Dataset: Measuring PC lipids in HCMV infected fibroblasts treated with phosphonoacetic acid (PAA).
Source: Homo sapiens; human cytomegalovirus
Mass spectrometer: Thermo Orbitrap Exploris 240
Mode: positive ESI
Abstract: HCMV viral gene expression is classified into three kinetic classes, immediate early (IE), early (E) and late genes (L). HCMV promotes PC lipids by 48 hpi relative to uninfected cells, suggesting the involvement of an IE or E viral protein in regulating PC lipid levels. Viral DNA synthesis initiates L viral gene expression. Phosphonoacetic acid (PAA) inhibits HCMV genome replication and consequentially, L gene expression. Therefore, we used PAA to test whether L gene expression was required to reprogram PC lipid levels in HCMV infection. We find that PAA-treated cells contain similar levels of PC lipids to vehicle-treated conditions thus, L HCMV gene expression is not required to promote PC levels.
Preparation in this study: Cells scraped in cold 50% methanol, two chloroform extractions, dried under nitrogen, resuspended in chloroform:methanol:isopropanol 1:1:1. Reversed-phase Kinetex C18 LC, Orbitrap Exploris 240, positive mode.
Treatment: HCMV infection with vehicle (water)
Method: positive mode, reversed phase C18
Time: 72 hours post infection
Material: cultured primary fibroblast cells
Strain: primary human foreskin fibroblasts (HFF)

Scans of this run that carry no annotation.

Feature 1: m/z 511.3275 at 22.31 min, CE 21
++++ > 50 %	133.086 / 511.325
+++ 15–50 %	123.096 / 158.964 / 177.112 / 261.259 / 502.811

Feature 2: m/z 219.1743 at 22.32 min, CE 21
++++ > 50 %	219.174
+++ 15–50 %	203.085
++ 4–15 %	177.091 / 177.196
+ ≤ 4 %	53.925 / 71.964 / 134.951

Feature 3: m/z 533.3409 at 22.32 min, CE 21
++++ > 50 %	533.341
+++ 15–50 %	524.825
++ 4–15 %	121.967 / 133.086 / 198.247 / 261.934

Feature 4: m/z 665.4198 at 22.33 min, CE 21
++++ > 50 %	665.418
+++ 15–50 %	188.243
++ 4–15 %	157.173 / 191.037

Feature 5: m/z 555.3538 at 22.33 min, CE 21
++++ > 50 %	555.353
+++ 15–50 %	72.043 / 89.060 / 133.086 / 313.936 / 425.286

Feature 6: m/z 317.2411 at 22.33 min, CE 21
++++ > 50 %	102.128 / 120.003
+++ 15–50 %	50.015 / 55.086 / 110.925

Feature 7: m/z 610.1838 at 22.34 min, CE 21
++++ > 50 %	355.070 / 610.184
++ 4–15 %	129.960 / 161.884 / 250.872 / 281.052 / 346.730 / 472.445

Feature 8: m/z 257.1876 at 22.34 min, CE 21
++++ > 50 %	257.188
++ 4–15 %	195.013
+ ≤ 4 %	187.124 / 196.005

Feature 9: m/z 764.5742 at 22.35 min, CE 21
++++ > 50 %	102.128 / 764.570
++ 4–15 %	112.109 / 119.974 / 128.857 / 183.202 / 192.064 / 253.278 / 436.767 / 507.402

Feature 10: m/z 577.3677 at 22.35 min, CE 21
++++ > 50 %	577.367
+++ 15–50 %	61.941 / 89.060 / 92.864 / 109.879 / 116.896 / 133.086 / 221.139 / 322.327 / 355.401 / 366.249 / 400.777 / 545.637 / 569.351

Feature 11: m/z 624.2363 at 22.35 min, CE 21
++++ > 50 %	202.078
+++ 15–50 %	93.927 / 127.139 / 173.214 / 203.083 / 221.084 / 239.095 / 276.878 / 624.233
++ 4–15 %	163.195 / 259.204

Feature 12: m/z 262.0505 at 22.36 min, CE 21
++++ > 50 %	164.920 / 209.812
+++ 15–50 %	175.160 / 247.094

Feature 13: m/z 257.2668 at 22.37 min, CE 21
++++ > 50 %	257.267
++ 4–15 %	195.012
+ ≤ 4 %	53.045 / 99.089 / 125.035 / 196.005

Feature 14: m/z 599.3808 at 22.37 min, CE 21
++++ > 50 %	599.379
+++ 15–50 %	133.086 / 229.907 / 543.194

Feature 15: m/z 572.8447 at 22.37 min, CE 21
++++ > 50 %	202.078
+++ 15–50 %	164.921 / 203.085 / 300.895 / 436.870
++ 4–15 %	108.961 / 267.718 / 279.890 / 295.341 / 307.990 / 342.803 / 395.106

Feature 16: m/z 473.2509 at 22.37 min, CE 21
++++ > 50 %	202.078
++ 4–15 %	55.083 / 62.087 / 155.918 / 171.038 / 177.934 / 203.084 / 411.439

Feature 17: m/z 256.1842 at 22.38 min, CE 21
++++ > 50 %	256.184
++ 4–15 %	194.009
+ ≤ 4 %	120.003 / 125.107 / 202.078

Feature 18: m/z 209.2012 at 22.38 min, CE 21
++++ > 50 %	209.201
+ ≤ 4 %	111.951 / 127.123 / 149.023

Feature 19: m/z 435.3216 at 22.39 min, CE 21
++++ > 50 %	202.078
+++ 15–50 %	88.119 / 203.085 / 208.233
++ 4–15 %	89.999 / 130.015

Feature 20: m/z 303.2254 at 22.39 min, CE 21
++++ > 50 %	102.128
+++ 15–50 %	134.174 / 143.841 / 185.058

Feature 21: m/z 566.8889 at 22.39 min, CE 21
++++ > 50 %	202.078
+++ 15–50 %	158.965 / 203.085 / 430.853
++ 4–15 %	69.029 / 87.999 / 133.086 / 197.117 / 238.806 / 362.708 / 553.832

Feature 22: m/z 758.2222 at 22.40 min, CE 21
++++ > 50 %	758.222
+++ 15–50 %	184.073 / 299.062
++ 4–15 %	149.045 / 221.084 / 225.043 / 239.095 / 281.051 / 355.071 / 359.029 / 415.037 / 429.089 / 503.107
+ ≤ 4 %	80.960 / 158.194 / 159.131 / 181.957 / 184.064 / 285.009 / 411.419 / 475.008 / 753.150

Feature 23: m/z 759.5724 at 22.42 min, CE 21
++++ > 50 %	184.073 / 299.062
+++ 15–50 %	149.045 / 221.085 / 281.051 / 300.062 / 342.018 / 356.071 / 359.029 / 360.029 / 415.036 / 416.036 / 429.088 / 430.089 / 504.108 / 759.573
++ 4–15 %	84.039 / 239.095 / 282.052 / 301.058 / 355.071 / 407.332

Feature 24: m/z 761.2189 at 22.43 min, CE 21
++++ > 50 %	184.073
+++ 15–50 %	761.219
++ 4–15 %	203.085
+ ≤ 4 %	96.868 / 124.965 / 130.881 / 178.209 / 185.077 / 211.924 / 282.050 / 300.062 / 506.103

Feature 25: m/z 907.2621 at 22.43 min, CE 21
++++ > 50 %	98.884 / 100.087 / 101.079 / 101.960 / 107.925 / 139.054 / 141.871 / 302.004 / 430.081 / 495.783 / 863.511

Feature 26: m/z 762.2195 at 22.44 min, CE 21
++++ > 50 %	184.073
+++ 15–50 %	577.521 / 762.222
++ 4–15 %	125.842 / 127.845 / 165.940 / 174.057 / 185.076 / 209.813 / 236.188 / 305.214 / 591.395 / 640.217

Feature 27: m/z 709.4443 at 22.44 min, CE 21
++++ > 50 %	709.445
+++ 15–50 %	75.843 / 76.743 / 89.219 / 107.540 / 172.255 / 183.100 / 195.281 / 450.515

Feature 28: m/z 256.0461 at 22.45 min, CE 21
++++ > 50 %	194.009 / 256.046
+ ≤ 4 %	88.076 / 125.107 / 195.013

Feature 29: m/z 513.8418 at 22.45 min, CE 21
++++ > 50 %	151.886 / 247.286 / 264.736 / 407.210 / 450.497 / 471.791 / 476.817

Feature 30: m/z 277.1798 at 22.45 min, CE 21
++++ > 50 %	277.179
++ 4–15 %	60.917 / 61.046 / 66.994 / 90.895 / 198.078 / 221.117

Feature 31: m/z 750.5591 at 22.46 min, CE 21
++++ > 50 %	88.112
+++ 15–50 %	141.085 / 277.726 / 279.118 / 384.772 / 476.039 / 558.909 / 750.560

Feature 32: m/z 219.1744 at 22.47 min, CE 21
++++ > 50 %	219.174
++ 4–15 %	52.111 / 57.423 / 65.228 / 69.595 / 87.439 / 102.629 / 205.401

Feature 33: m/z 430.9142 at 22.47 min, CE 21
++++ > 50 %	158.964
+++ 15–50 %	55.012 / 71.074 / 98.984 / 119.119 / 146.128 / 171.046 / 294.878 / 385.339

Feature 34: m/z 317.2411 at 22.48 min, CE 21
++++ > 50 %	102.128 / 180.894
+++ 15–50 %	53.773 / 53.882 / 80.275 / 80.811 / 111.645 / 127.667 / 280.519

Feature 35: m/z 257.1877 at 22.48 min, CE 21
++++ > 50 %	257.188
++ 4–15 %	195.013
+ ≤ 4 %	63.954 / 196.005 / 201.970 / 238.235

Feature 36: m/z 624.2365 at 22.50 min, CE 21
++++ > 50 %	624.237
+++ 15–50 %	97.921 / 104.975 / 108.076 / 162.071 / 221.084 / 295.103 / 304.757 / 369.122 / 375.464

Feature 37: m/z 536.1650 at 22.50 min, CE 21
++++ > 50 %	160.805 / 180.094 / 261.065 / 280.947 / 299.060 / 536.164
+++ 15–50 %	488.366

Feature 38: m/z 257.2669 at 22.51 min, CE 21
++++ > 50 %	257.267
++ 4–15 %	195.013 / 202.066
+ ≤ 4 %	96.942 / 124.070 / 175.009

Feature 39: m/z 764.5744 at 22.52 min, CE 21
++++ > 50 %	102.128 / 764.573
+++ 15–50 %	80.476 / 87.178 / 132.515 / 279.104

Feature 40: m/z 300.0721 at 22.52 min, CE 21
++++ > 50 %	194.009 / 203.085 / 300.073
+++ 15–50 %	115.850 / 126.089 / 164.920
++ 4–15 %	62.894 / 98.093

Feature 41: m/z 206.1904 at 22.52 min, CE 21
++++ > 50 %	203.085 / 206.190
+++ 15–50 %	202.066
++ 4–15 %	80.006 / 126.947 / 137.053

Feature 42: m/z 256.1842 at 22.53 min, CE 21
++++ > 50 %	256.184
++ 4–15 %	194.009
+ ≤ 4 %	125.107 / 149.898

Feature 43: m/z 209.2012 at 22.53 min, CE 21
++++ > 50 %	209.201
+ ≤ 4 %	74.874 / 149.023 / 203.085

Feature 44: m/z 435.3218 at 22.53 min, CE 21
++++ > 50 %	82.085 / 84.077 / 157.113 / 238.737 / 287.704

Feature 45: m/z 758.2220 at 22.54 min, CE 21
++++ > 50 %	758.221
+++ 15–50 %	184.073 / 299.061 / 359.029 / 415.036
++ 4–15 %	149.045 / 239.094 / 281.050 / 341.017 / 355.070 / 429.088 / 503.106
+ ≤ 4 %	114.870 / 221.084 / 225.043 / 286.111 / 721.213

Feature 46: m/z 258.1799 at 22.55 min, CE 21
++++ > 50 %	258.179
+++ 15–50 %	196.005 / 226.217
++ 4–15 %	66.097 / 184.154 / 190.144

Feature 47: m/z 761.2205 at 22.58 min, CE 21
++++ > 50 %	184.073 / 761.219
+++ 15–50 %	202.078
++ 4–15 %	131.102 / 299.063 / 300.064 / 320.005 / 405.967 / 416.040 / 426.935 / 453.111 / 579.806 / 692.562

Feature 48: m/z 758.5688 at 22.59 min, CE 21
++++ > 50 %	281.051 / 299.062
+++ 15–50 %	149.045 / 184.073 / 202.078 / 221.085 / 239.095 / 341.019 / 355.069 / 359.028 / 415.036 / 429.088 / 503.108 / 758.570
++ 4–15 %	167.055 / 225.042 / 285.010 / 295.104 / 299.082 / 300.061 / 356.069 / 416.036

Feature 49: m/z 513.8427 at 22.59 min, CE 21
++++ > 50 %	202.078
+++ 15–50 %	105.944 / 113.921 / 116.852 / 367.856 / 451.158 / 456.018 / 471.797
++ 4–15 %	144.009

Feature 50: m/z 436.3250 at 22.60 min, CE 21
++++ > 50 %	164.921 / 202.078
+++ 15–50 %	78.081 / 163.176 / 249.051 / 250.767 / 253.030 / 299.322 / 300.896

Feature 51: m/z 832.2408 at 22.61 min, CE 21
++++ > 50 %	355.070 / 832.239
+++ 15–50 %	221.085 / 239.094 / 299.062
++ 4–15 %	225.042 / 230.832 / 281.051 / 307.209 / 308.193 / 330.674 / 359.031 / 415.038 / 442.142 / 778.897

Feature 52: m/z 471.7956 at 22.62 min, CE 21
++++ > 50 %	56.923 / 69.074 / 76.894 / 392.066 / 392.153

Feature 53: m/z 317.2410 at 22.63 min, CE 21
++++ > 50 %	102.128
+++ 15–50 %	90.985 / 218.271 / 267.089

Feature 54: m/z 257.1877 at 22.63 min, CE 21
++++ > 50 %	257.188
++ 4–15 %	195.013
+ ≤ 4 %	97.995 / 130.982 / 132.036 / 145.064 / 148.862 / 155.114 / 157.945 / 231.103

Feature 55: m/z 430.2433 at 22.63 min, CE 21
++++ > 50 %	158.964 / 430.244
+++ 15–50 %	360.027

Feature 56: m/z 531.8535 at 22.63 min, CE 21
++++ > 50 %	103.967 / 175.080 / 253.104 / 336.760 / 397.447 / 520.654

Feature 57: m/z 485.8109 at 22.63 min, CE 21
++++ > 50 %	52.848 / 60.605 / 76.680 / 77.784 / 116.941 / 123.047 / 255.715

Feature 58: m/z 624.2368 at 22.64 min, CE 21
++++ > 50 %	221.085 / 624.237
+++ 15–50 %	93.971 / 225.044 / 295.104

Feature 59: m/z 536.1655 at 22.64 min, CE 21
++++ > 50 %	203.085
+++ 15–50 %	299.061 / 382.789 / 536.164
++ 4–15 %	84.907 / 90.922 / 150.908 / 163.085

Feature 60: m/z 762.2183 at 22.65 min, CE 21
++++ > 50 %	184.073 / 762.216
+++ 15–50 %	185.078 / 758.405
++ 4–15 %	286.195 / 462.972 / 577.521
